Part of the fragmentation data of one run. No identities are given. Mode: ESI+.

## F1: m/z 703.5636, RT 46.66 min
184.0432 999
185.0972 236
186.0346 101
685.5967 133

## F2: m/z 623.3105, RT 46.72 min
249.3087 50
267.2598 599
321.9762 433
371.0525 29
511.2881 51
567.2785 468
604.7127 85
605.6626 228
606.2754 999

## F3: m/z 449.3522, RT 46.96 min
85.0741 338
99.0942 244
100.1141 135
109.0758 34
123.1075 57
125.1075 23
137.1099 39
141.1076 792
142.0918 623
143.1237 143
149.0815 80
150.0023 79
151.1169 76
165.1535 46
179.0987 21
289.0992 325
290.1577 999
291.1564 904
307.3729 76
308.2252 253
309.1843 368
389.4069 39
391.4502 158
393.3422 25
407.3533 34
413.4221 61
431.3988 518

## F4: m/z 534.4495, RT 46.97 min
123.1161 46
179.1886 42
208.2260 33
266.3299 36
292.2917 35
296.2989 53
308.3160 48
328.3901 204
348.3914 33
361.3352 29
422.6961 39
423.3160 87
447.3576 85
458.2900 40
460.4179 39
474.0369 36
476.4178 94
479.3934 109
490.5851 38
492.4863 54
498.4450 164
499.3469 31
502.4945 115
506.4861 58
515.2161 31
516.4902 999
517.4547 314
522.8462 39

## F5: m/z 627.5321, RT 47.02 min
203.1748 39
269.2175 58
314.3554 43
339.3130 136
340.3457 112
341.3006 999
342.0190 27
343.2643 28
395.4205 23
571.3524 28
609.5704 33

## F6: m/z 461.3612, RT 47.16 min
83.0862 180
99.1189 531
121.0611 49
141.1239 999
149.1290 147
155.0938 606
167.0974 60
191.0696 43
209.1810 47
289.0959 875
289.7141 21
303.0983 795
307.1893 751
321.1998 770
405.3794 47
443.4898 81

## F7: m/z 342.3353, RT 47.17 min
282.3150 999

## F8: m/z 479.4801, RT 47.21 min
109.0914 305
111.1028 284
123.0946 347
125.1036 317
127.1069 65
137.1159 268
139.1062 174
140.1445 198
151.1198 479
165.1808 234
179.1770 211
191.1938 129
193.1793 432
207.2383 99
233.2306 94
275.3242 58
309.3453 64
317.3247 52
319.3532 78
417.4667 77
419.5043 70
423.1793 214
433.5061 131
434.4097 52
435.5277 104
443.4538 323
461.4523 999
462.3723 727

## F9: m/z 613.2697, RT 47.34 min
221.2526 22
239.2379 416
340.0308 184
594.2388 28
596.1510 999

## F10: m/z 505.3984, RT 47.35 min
137.1180 36
163.1629 23
165.1074 32
181.1475 21
191.2017 32
251.2961 27
267.2647 27
291.3411 50
335.3696 20
373.2886 29
377.4633 46
379.3637 38
401.6845 25
408.4451 26
420.3365 22
421.4441 61
431.5231 47
447.5452 78
448.9126 52
449.5334 67
459.5100 46
460.5515 23
463.5619 40
469.5175 108
487.4956 999
488.4443 99

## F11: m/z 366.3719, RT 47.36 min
95.0851 293
97.0643 104
97.1008 459
100.0753 156
107.0852 116
109.1009 252
111.0802 117
111.1165 252
114.0910 231
121.1009 220
123.1167 156
125.0959 108
125.1322 78
128.1068 232
135.1166 300
139.1114 121
142.1223 126
149.1323 243
153.1272 94
156.1379 95
163.1478 154
167.1429 71
170.1538 104
177.1635 89
191.1793 71
331.3354 322
349.3464 257
366.3750 999

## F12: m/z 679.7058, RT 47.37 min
184.0732 793
185.0768 149
186.0776 33
340.3568 999

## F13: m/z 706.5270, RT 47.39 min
184.0732 999
185.0768 241
186.0773 111
706.5296 41

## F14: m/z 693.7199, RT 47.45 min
184.0566 999
185.0518 181
340.4125 103
341.3701 25
354.3781 910
527.4532 25
569.5282 28
570.5206 20
619.6284 21
637.4812 111
638.3765 23
675.5677 100
676.6083 48

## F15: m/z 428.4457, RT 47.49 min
149.0583 68
163.1605 62
165.1069 549
175.1655 45
177.0328 45
201.2062 350
205.2087 138
219.2371 67
233.2268 44
269.1482 83
270.2522 182
316.2791 65
337.2237 47
341.1348 133
352.4198 999
353.3878 236
356.4212 539
372.3499 47
373.2874 215
382.3619 49
383.2729 52
392.4510 287
401.4353 195
409.6631 79
410.4432 908
411.4119 473

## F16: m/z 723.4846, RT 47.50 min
109.0271 24
132.9033 24
133.0859 45
146.9811 88
163.9756 25
169.1476 24
184.0730 999
185.0767 231
186.0777 88
232.7922 24
280.8649 29
309.2775 110
319.0020 21
329.8007 23
336.1310 26
340.3258 46
381.0275 24
425.1212 25
518.3009 27
539.3466 29
540.4739 822
664.4659 401
668.2282 27

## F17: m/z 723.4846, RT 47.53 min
184.1263 113
185.1261 36
309.2968 30
362.2776 66
363.2791 27
364.2981 54
365.3212 35
537.5461 36
538.5813 52
540.5877 54
625.5977 21
629.5205 22
647.7471 50
649.5411 22
664.5416 999
665.5943 76
667.5924 37
678.6879 33
703.7766 30
705.4438 228
706.5312 134

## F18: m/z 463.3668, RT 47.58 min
85.1026 241
99.0393 280
100.1227 97
123.1357 141
137.0891 94
141.0650 320
142.1291 263
155.1197 182
156.1692 174
289.1594 136
290.1721 269
291.1440 297
295.0470 132
304.1629 170
305.2254 294
307.1806 113
308.1974 167
309.2603 254
322.2777 155
323.2117 187
333.1442 95
351.1619 585
376.2807 95
405.4182 108
407.2641 167
417.3366 94
427.3781 120
445.4519 999

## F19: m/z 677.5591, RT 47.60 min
184.0367 999
565.3634 57
603.4681 21
621.4327 165
659.5876 121

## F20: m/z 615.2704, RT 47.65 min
239.1946 281
240.2765 93
327.3787 25
340.1480 65
341.2043 77
342.1285 132
373.3670 21
475.3908 29
476.3288 25
502.6990 31
559.4348 52
595.5636 26
596.5199 46
597.6494 306
598.2742 999
606.8780 21

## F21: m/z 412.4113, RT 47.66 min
109.1045 28
123.1515 102
146.0997 89
167.0800 126
191.1674 31
301.2905 43
319.3673 21
338.3812 167
342.2870 34
352.4172 43
359.3770 89
377.3786 999
382.4463 49
384.4102 30
394.4138 988
395.3947 582
396.0235 26

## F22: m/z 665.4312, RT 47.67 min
553.3083 36
591.4233 104
609.3997 385
647.5116 999

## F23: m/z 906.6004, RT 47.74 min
283.0717 202
286.9634 33
309.3103 82
337.1943 41
339.2307 30
441.3030 29
553.5040 51
603.6177 31
625.5797 146
647.6451 999
649.7517 31
665.7457 42
702.7190 30
711.8688 30
721.6027 66
726.7106 30
741.6143 34
775.1681 32
794.7349 50
844.4652 38
853.8064 29
871.0272 91
871.8970 39
872.8531 39
877.3177 78
888.6730 223
889.6990 117
895.4329 42

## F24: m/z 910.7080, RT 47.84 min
95.0485 23
133.0859 132
184.0728 60
227.1997 51
255.2317 329
265.0076 45
283.0185 999
283.2629 495
284.0219 156
311.2939 360
341.3045 67
342.3094 28
627.5377 26
628.5332 96
650.5211 131
788.3668 20

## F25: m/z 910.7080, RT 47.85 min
255.2370 159
283.1113 548
284.2222 65
309.2997 21
311.3558 195
312.3840 29
605.4089 24
609.5006 22
626.2828 21
628.6360 72
629.5731 86
649.5869 184
650.5580 999
651.5761 553
668.7624 27
669.6461 31
716.4077 22
849.9551 21
858.5308 37
875.1398 32
880.6301 154
881.3874 43
892.3304 36
893.4827 123
894.2797 65

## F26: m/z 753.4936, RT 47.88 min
95.0862 22
115.0004 20
146.9815 390
184.0731 999
185.0142 21
185.0767 79
199.1328 104
227.2022 40
268.0080 21
287.7105 21
309.2788 228
340.3199 46
547.4581 36
548.4759 155
569.4517 155
570.4559 439
693.4556 36
694.4486 263

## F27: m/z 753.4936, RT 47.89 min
184.0414 123
309.3265 36
379.4017 58
392.3069 28
393.3438 23
569.5865 107
570.5927 158
612.5790 106
641.5316 29
651.6953 32
655.3436 31
659.9152 33
665.8030 23
667.7001 24
674.7266 60
679.5519 23
680.5785 28
682.2757 58
683.0646 37
693.4516 807
694.4764 999
695.5137 52
697.4855 39
706.5200 93
718.2857 53
735.0364 37
735.6966 119
736.3522 165

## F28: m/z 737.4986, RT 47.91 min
184.0730 505
185.0760 47
199.1690 72
200.1722 25
227.2002 999
228.2036 526
255.2314 935
256.2347 571
283.2630 59
284.2656 41
309.2777 31
596.4774 21

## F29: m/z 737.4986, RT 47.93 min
183.9998 71
199.1743 55
227.1861 781
228.1549 183
255.2089 999
256.2157 241
283.3282 66
552.6326 159
596.5247 173
661.5894 29
679.5943 28
719.6783 109
720.6917 35

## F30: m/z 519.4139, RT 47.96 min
123.1409 42
137.1598 47
151.1023 81
189.1419 24
195.1830 24
207.2550 37
225.2220 23
309.3471 27
363.2955 67
375.4570 24
377.4449 35
379.3175 26
403.4187 23
407.3750 52
417.5110 27
419.3052 77
443.3681 26
449.4068 25
455.4343 25
459.4555 23
461.4453 47
463.3498 519
473.5395 25
475.5009 29
477.4202 26
483.4973 69
501.4777 999
502.4282 39

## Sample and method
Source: Homo sapiens
MS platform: LTQ Orbitrap Velos
Study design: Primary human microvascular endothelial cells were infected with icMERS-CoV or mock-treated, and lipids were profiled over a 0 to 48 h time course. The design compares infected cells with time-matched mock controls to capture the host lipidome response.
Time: 0 h
Extract: MPLEx chloroform phase (lipids)
Method: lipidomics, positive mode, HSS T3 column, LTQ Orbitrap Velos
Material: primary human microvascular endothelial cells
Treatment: mock infection
Dataset: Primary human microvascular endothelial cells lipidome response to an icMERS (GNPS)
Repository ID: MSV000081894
